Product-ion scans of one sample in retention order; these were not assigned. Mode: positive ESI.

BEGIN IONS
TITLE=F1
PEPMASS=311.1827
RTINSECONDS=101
105.0366 3
151.0738 30
161.0524 7
171.0845 5
181.0887 12
182.0594 4
182.0834 3
183.1004 100
184.1037 4
215.0295 3
217.0718 2
253.1413 6
269.0271 4
283.0103 6
288.0897 4
309.1614 2
END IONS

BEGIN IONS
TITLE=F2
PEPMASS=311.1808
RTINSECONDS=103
151.0549 9
151.0737 50
170.8821 6
181.0263 11
181.0795 10
183.0982 100
184.0811 8
184.1003 16
185.1026 9
185.2146 8
195.0947 16
212.1029 5
251.0144 9
283.0381 8
284.0186 6
285.0642 8
295.2029 7
309.1248 7
END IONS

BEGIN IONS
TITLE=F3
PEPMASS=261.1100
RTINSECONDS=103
143.0751 85
143.1024 89
180.0830 31
202.0496 65
203.0300 76
217.0525 84
217.0874 74
242.0278 71
243.1523 60
245.0678 55
259.0899 100
END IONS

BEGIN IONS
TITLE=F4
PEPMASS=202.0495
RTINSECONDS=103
87.0319 11
171.0910 15
183.0810 21
202.0514 100
END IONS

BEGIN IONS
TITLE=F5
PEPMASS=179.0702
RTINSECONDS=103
96.9975 37
120.0507 28
132.0060 33
138.0678 10
175.0635 24
179.0669 100
END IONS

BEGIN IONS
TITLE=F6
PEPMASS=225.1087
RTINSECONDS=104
98.9709 4
99.0835 8
149.1337 9
189.1274 5
200.1608 4
207.0814 5
207.1027 8
209.0442 4
209.1984 7
217.0439 7
221.0830 7
221.2543 3
225.1053 100
END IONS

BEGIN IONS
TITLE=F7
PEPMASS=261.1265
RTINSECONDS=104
102.0793 6
143.0913 5
163.0779 3
175.1436 5
183.0998 6
199.0616 3
215.0429 4
225.1039 4
227.0836 3
233.0257 1
234.0658 4
242.0105 4
243.0354 8
261.1297 100
END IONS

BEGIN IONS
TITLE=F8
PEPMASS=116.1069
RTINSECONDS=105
115.0300 8
115.0728 17
116.0723 10
116.1058 100
116.1364 1
END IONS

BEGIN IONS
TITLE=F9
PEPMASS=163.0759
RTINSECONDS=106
101.0307 19
105.0348 46
105.9268 8
163.0774 100
END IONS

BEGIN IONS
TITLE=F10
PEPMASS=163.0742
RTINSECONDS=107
87.0390 13
105.0184 6
105.0321 17
106.0366 13
127.0702 8
141.9536 12
145.0781 9
146.0898 10
163.0706 100
END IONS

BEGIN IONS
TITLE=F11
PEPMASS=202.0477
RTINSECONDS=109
102.9689 9
107.0854 16
125.0615 17
165.0951 8
183.1095 8
183.1352 6
199.0295 12
202.0481 100
END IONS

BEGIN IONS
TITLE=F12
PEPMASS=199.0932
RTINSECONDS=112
121.0657 3
121.1046 4
139.0920 3
140.0413 1
153.1341 3
155.0780 5
156.1465 3
162.0010 3
165.0922 4
171.0867 2
180.9863 3
181.0842 2
183.1018 4
188.0453 1
199.0914 100
END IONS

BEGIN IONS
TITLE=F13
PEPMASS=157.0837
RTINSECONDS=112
97.0622 5
114.0673 3
132.9858 12
139.0777 13
141.0817 9
157.0832 100
END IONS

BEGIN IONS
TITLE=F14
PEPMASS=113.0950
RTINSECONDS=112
95.0765 10
113.0969 100
END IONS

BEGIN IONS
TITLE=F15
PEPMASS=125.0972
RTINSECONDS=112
97.1023 49
107.0865 100
END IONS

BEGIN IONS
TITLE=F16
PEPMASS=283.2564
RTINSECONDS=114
115.0686 63
143.0999 61
153.0849 71
167.0779 84
169.0231 72
181.0553 61
181.1480 72
183.0948 70
197.1391 67
205.1544 85
209.1325 71
225.1114 85
241.0373 69
247.2286 63
259.0878 62
261.0512 69
265.2533 83
275.0808 100
END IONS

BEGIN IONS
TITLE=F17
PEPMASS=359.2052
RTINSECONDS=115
85.0145 8
99.0780 10
105.0339 30
157.0841 14
163.0184 9
163.0742 100
183.0682 18
183.1029 74
188.0612 7
188.1209 8
199.0323 9
199.0593 14
199.0916 31
215.0291 9
225.1017 11
239.0513 7
259.0246 7
344.9522 8
END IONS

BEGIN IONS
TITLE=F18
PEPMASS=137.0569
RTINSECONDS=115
111.0738 100
END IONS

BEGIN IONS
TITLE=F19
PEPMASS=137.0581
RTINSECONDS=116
109.0891 21
137.0564 100
END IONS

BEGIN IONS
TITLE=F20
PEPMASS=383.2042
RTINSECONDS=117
169.8391 6
183.0971 81
184.1043 7
215.0217 8
221.0089 6
223.0905 88
224.0897 15
225.0228 10
225.0761 28
225.1062 100
237.1147 8
258.9913 6
273.1136 13
275.0852 7
277.0538 7
284.0880 7
324.0358 7
381.1995 11
END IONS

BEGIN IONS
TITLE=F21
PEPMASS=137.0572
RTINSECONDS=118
136.1169 8
137.0333 31
137.0569 100
END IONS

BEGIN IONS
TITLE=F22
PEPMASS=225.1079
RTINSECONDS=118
111.0254 3
111.0458 2
161.1181 4
169.0024 2
179.0263 3
183.0667 1
183.0865 1
194.0383 3
207.0966 3
215.0650 4
225.1096 100
END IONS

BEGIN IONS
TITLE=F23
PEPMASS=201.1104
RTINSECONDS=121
119.0850 13
127.0709 9
165.0491 8
165.0779 9
166.0957 9
167.1016 10
168.9212 9
174.0581 10
175.0619 12
177.0546 12
178.9542 6
183.0804 12
183.1076 34
183.1433 11
184.9742 5
201.1104 100
END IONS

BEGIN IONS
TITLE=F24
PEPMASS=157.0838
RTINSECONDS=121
99.0432 100
100.0393 16
110.0877 12
111.0799 19
113.1026 23
115.0357 18
141.0852 16
END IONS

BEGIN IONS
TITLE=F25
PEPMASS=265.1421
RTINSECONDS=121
95.0464 60
105.0322 54
131.0908 63
139.0244 67
139.0796 64
151.0439 53
151.0721 80
159.1170 73
163.1050 72
175.0832 96
187.1126 53
193.0914 59
204.1058 84
214.9971 62
223.0776 73
229.1158 83
247.0564 58
247.1174 100
END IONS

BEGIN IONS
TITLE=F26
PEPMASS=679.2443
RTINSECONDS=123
161.0587 2
242.9727 2
243.0962 3
315.2637 2
337.0509 5
337.1053 55
338.1065 18
339.0828 3
339.1227 4
365.1314 100
366.0901 3
366.1308 22
367.1454 4
467.1861 2
641.2190 2
END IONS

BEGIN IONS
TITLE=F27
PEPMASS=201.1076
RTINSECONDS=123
105.0733 17
107.0901 17
123.0832 15
125.0945 18
182.0495 13
183.0306 10
183.1002 36
184.0850 17
185.9904 15
201.1049 100
END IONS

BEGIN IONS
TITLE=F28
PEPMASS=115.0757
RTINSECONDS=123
97.0654 22
115.0765 100
END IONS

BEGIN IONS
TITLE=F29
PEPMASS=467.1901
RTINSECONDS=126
162.9336 71
215.0319 68
215.0663 68
233.0912 65
256.0917 68
260.9840 79
266.1533 76
267.1076 66
267.1584 100
281.0982 68
282.9692 82
308.8864 59
315.1836 94
319.0822 78
333.2275 85
337.0817 62
337.1210 60
339.0447 84
END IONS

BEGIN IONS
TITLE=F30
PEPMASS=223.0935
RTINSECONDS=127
92.8644 45
154.0009 100
172.1154 44
181.0864 44
191.0289 43
195.0677 74
205.0847 12
205.1187 95
207.0966 54
END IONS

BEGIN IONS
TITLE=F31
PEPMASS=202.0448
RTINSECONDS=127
105.0366 6
107.0859 5
149.0919 4
155.1118 8
185.0961 5
202.0487 100
END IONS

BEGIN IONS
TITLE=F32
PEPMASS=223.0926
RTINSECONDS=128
109.1037 71
125.0898 59
163.1103 100
199.0767 57
END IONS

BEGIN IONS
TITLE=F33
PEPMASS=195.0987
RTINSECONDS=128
83.0481 11
125.0945 12
161.0155 7
195.0952 100
END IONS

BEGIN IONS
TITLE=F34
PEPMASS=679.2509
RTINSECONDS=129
137.0630 2
185.0589 2
301.0642 2
331.0889 2
337.0286 3
337.1025 45
337.2725 2
338.0531 2
338.1099 14
339.0615 2
342.9537 2
365.0317 2
365.1314 100
366.1358 22
367.0633 2
367.1434 7
522.1082 3
605.2182 2
END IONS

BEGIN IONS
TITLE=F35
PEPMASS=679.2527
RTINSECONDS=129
185.0817 2
337.1047 47
338.1086 11
365.1356 100
366.1382 21
367.1266 3
677.1744 2
END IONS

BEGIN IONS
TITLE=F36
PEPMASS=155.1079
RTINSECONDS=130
95.0861 14
97.0310 10
109.0985 19
111.0577 12
113.0978 15
133.9419 17
137.0991 11
139.0587 13
139.1090 12
155.1068 100
END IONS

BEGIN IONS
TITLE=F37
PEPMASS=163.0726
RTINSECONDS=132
105.0323 18
131.0551 8
163.0737 100
END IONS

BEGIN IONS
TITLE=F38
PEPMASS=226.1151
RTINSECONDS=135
119.0471 27
120.0803 34
139.0802 47
141.0891 25
155.0614 43
175.0336 33
178.0575 100
179.1044 37
180.9918 26
181.0878 30
189.1332 31
195.0379 32
195.0615 33
209.0793 39
211.1025 51
211.9972 30
223.0309 29
226.1124 30
END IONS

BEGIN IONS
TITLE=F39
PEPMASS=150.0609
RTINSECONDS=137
89.0379 55
89.0555 74
105.0337 100
END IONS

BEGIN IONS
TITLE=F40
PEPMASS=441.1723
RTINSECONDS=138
155.1056 6
177.1243 9
215.1194 6
225.0735 9
225.1050 9
241.1410 8
251.1122 9
263.0875 10
264.0836 7
267.1250 10
268.0724 12
279.0551 9
279.1236 6
297.0799 7
347.1959 5
360.9654 6
368.1418 9
441.1684 100
END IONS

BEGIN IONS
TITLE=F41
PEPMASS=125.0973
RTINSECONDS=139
81.0726 97
107.0867 100
END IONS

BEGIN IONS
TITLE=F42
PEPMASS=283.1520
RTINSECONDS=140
97.1060 43
125.0574 44
127.1424 32
139.1187 33
143.0975 28
153.0865 36
160.9918 32
169.0868 69
171.1388 37
179.1876 31
189.0550 37
206.0944 35
229.0979 35
247.1426 27
249.0713 28
265.1342 42
266.1461 37
281.1346 100
END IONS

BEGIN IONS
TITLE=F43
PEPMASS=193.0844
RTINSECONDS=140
107.0912 99
107.9410 87
117.0945 100
137.1065 83
157.0995 49
163.0612 59
176.0703 63
END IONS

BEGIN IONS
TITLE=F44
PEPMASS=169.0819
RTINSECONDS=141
95.0891 2
99.0441 4
105.0340 4
107.0863 3
110.1140 2
111.0093 4
141.0883 4
153.0549 3
153.0961 5
169.0839 100
END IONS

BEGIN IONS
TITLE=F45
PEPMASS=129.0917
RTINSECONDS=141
97.0515 6
97.0637 5
100.9452 2
111.1208 10
129.0910 100
END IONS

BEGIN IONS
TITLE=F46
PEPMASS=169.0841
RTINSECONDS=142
93.0671 5
97.9877 3
109.0632 5
123.0446 5
123.0696 5
123.1225 4
125.0772 3
125.1026 5
126.0956 3
127.0764 5
141.0891 3
148.0177 6
151.0758 8
151.1152 6
169.0844 100
END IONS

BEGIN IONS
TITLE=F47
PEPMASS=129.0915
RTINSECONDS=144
89.9705 9
97.0669 20
110.1071 34
129.0905 100
END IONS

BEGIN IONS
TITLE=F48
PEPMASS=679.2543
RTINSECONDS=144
163.0633 3
207.9699 2
242.0004 3
266.9771 3
295.1537 4
337.0354 7
337.1035 54
338.1081 13
339.1155 3
365.0648 8
365.1376 100
366.1403 17
367.1516 3
367.1823 5
373.0913 3
421.2043 2
438.1631 3
553.0778 2
END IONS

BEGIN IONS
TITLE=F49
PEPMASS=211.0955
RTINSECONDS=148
85.0551 11
87.0736 9
105.0301 26
109.0052 10
109.0949 13
125.0682 9
139.0388 13
149.0490 24
149.0596 24
149.1254 11
153.0718 11
161.0586 8
167.0514 16
167.0624 16
193.0808 23
202.0766 9
208.9919 8
211.0936 100
END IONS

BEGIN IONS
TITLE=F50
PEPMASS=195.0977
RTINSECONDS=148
99.0834 13
105.0286 19
136.0831 15
137.0934 10
151.0827 15
151.1155 10
177.0877 10
177.1214 12
179.1399 8
195.1010 100
END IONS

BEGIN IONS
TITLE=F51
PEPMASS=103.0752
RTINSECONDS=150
102.0924 17
103.0751 100
END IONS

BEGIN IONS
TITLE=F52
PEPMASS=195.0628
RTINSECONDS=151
97.0751 4
135.1140 9
143.1116 7
159.0779 7
195.0592 100
END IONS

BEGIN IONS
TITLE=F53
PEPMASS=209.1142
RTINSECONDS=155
98.9791 5
99.0487 5
99.0771 4
109.1004 8
111.0022 4
125.1001 5
126.0846 5
127.0749 6
149.0524 14
153.0894 6
164.1118 4
165.0491 4
165.1268 6
173.1351 5
179.0684 4
191.1681 4
193.1132 5
209.1145 100
END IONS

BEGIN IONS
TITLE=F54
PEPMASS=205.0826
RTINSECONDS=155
85.0606 25
91.0512 25
103.0749 53
104.0808 18
109.1075 16
119.0559 27
121.0926 27
163.0278 20
170.1208 23
171.1460 22
185.0622 20
187.0912 16
188.1048 18
199.0445 17
205.0830 100
END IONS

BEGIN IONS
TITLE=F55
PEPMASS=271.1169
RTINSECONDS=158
105.0209 78
107.0778 44
129.0400 47
143.1112 90
149.0582 49
171.1139 72
172.0977 50
187.1355 44
191.0994 54
192.9904 51
215.0167 52
216.1215 53
217.1242 49
229.0098 50
234.0661 45
234.1133 51
247.9994 50
265.0327 100
END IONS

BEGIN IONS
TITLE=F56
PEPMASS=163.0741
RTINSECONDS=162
98.1036 3
105.0352 4
109.0221 4
126.0970 4
129.0771 3
137.8160 2
143.0875 4
163.0728 100
END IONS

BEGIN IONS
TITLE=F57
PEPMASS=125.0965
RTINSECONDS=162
81.0441 7
93.0359 8
97.1007 8
98.1035 7
107.0863 14
120.9796 7
125.0937 100
END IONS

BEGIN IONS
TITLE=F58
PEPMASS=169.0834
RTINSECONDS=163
83.0544 2
93.0720 4
105.0741 2
107.0818 5
109.0534 3
109.0707 4
109.0822 2
109.1034 3
123.1212 4
124.1219 2
125.0970 4
128.1123 2
133.1005 4
151.0838 9
151.1122 25
152.0967 2
153.1339 3
169.0825 100
END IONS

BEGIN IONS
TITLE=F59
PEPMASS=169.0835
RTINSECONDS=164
93.0744 12
109.0290 6
109.0983 6
111.0778 8
113.0735 5
123.1060 6
123.1221 13
125.0833 5
132.0886 5
133.1027 9
151.0180 5
151.0927 9
152.1238 10
153.0929 5
153.9725 5
166.9390 6
167.0365 5
169.0829 100
END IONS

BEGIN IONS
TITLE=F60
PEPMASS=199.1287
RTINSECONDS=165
94.0444 11
95.0528 10
97.0669 9
106.0746 14
107.0835 10
128.9467 9
136.0824 10
139.0744 13
140.0527 21
155.0730 9
163.0303 10
163.0648 10
167.1083 18
173.0586 10
181.1188 11
183.1410 10
185.1213 12
199.1284 100
END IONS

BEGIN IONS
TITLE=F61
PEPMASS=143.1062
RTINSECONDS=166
96.0983 11
97.0789 6
97.1030 15
99.0839 13
101.1008 8
103.0781 10
107.0648 14
107.0877 13
125.0917 40
128.0049 10
143.1046 100
END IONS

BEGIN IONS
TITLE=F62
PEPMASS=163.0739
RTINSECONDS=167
105.0335 66
106.0401 12
107.0500 9
129.0915 10
163.0776 100
END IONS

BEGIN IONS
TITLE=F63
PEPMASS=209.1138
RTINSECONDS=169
95.0890 5
105.0392 5
109.0662 5
113.0813 4
124.9865 4
125.0530 4
136.0891 7
148.9972 4
149.0490 8
165.1137 4
168.0983 3
175.1146 3
190.0985 4
191.0875 5
191.1411 6
193.0715 3
193.1230 6
209.1130 100
END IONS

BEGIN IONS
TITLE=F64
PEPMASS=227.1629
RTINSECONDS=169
99.0424 18
123.0812 16
124.0842 19
125.1005 19
127.0858 13
129.0371 13
133.0947 16
149.0622 14
151.0700 19
151.1152 18
152.1225 13
181.1285 14
183.0945 13
193.1108 17
209.1236 18
209.1481 100
210.1519 20
215.0249 14
END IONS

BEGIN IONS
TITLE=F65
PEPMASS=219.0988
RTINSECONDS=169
105.0354 76
111.0799 36
113.0495 30
141.0980 26
160.9909 28
163.0444 31
163.0785 13
164.9986 32
173.1064 18
175.0620 49
179.0033 25
183.0963 51
183.1266 31
197.0076 100
200.9867 33
201.1227 25
212.9872 22
215.0094 31
END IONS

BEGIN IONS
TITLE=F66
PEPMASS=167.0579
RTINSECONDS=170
85.0639 16
95.0873 9
96.0831 16
106.0299 13
110.0711 13
123.0794 16
149.0553 13
151.0401 11
167.0588 100
END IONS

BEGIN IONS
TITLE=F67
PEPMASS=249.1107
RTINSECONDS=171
83.0855 5
117.0919 4
129.0668 5
132.0917 4
156.1133 4
158.0763 3
160.0812 3
163.0361 4
181.0802 3
187.0794 5
189.0940 3
204.0763 3
207.0992 3
219.1069 3
221.1138 6
232.1030 4
233.1154 4
249.1073 100
END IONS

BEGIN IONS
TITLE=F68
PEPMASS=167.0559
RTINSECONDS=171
84.9618 23
105.0242 14
121.1006 13
124.0501 11
125.0270 20
127.0738 11
143.9946 8
147.0349 20
151.0279 11
151.1092 16
167.0598 100
END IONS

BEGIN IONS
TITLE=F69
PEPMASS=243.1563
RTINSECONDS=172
83.0479 34
85.0631 39
108.0851 26
128.0781 31
128.1156 28
131.0681 24
143.1040 67
167.1009 28
169.0549 31
179.0041 28
181.0126 37
183.1061 41
207.1395 31
209.1537 27
225.1520 100
228.0610 28
233.0568 30
241.1324 28
END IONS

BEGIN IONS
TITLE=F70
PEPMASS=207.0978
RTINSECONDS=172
107.0921 10
109.0896 13
119.9443 5
123.0436 12
127.0721 14
131.1015 15
140.9811 13
147.0453 13
149.0981 14
161.1129 11
189.0897 10
203.0148 17
207.0960 100
END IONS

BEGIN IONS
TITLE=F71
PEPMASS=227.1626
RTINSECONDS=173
99.0497 10
109.0613 11
109.0928 10
109.1054 15
127.1091 21
149.0641 9
151.0686 19
151.0971 18
152.1223 8
169.1187 21
173.1342 18
183.0783 9
191.1134 11
191.1409 13
196.0887 9
209.1498 100
210.1544 10
227.1610 66
END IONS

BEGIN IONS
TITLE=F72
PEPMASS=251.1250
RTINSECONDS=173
99.0088 17
135.0967 9
151.0403 6
163.1070 12
164.0709 12
167.0699 13
173.1287 9
205.0735 11
215.0177 9
225.0476 5
228.9166 6
232.1542 6
235.1036 9
235.2012 12
249.0641 8
249.1129 7
251.1266 100
END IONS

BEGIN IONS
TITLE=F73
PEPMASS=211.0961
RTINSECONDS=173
85.0614 9
93.0675 19
95.0884 14
100.0485 18
105.0360 19
105.9393 7
134.1067 24
143.9921 16
149.0600 100
150.0422 8
150.0639 29
177.0896 12
192.1465 16
193.1209 23
194.1300 12
195.0856 12
196.9960 11
END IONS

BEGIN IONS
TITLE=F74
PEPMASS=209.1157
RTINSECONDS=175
79.0535 35
93.0674 31
95.0822 34
105.0278 43
109.0893 41
119.0835 53
127.1131 31
133.0917 36
135.0804 57
142.0609 63
149.0451 59
149.0641 34
151.1099 36
165.0806 41
168.1009 44
182.1195 31
191.1151 31
193.1226 100
END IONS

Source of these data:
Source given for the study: environmental samples
MS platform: maXis
Material: soil swab near human cadaver
Setting: temperate forest facility
Method: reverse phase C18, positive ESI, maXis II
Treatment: cadaver decomposition
Title: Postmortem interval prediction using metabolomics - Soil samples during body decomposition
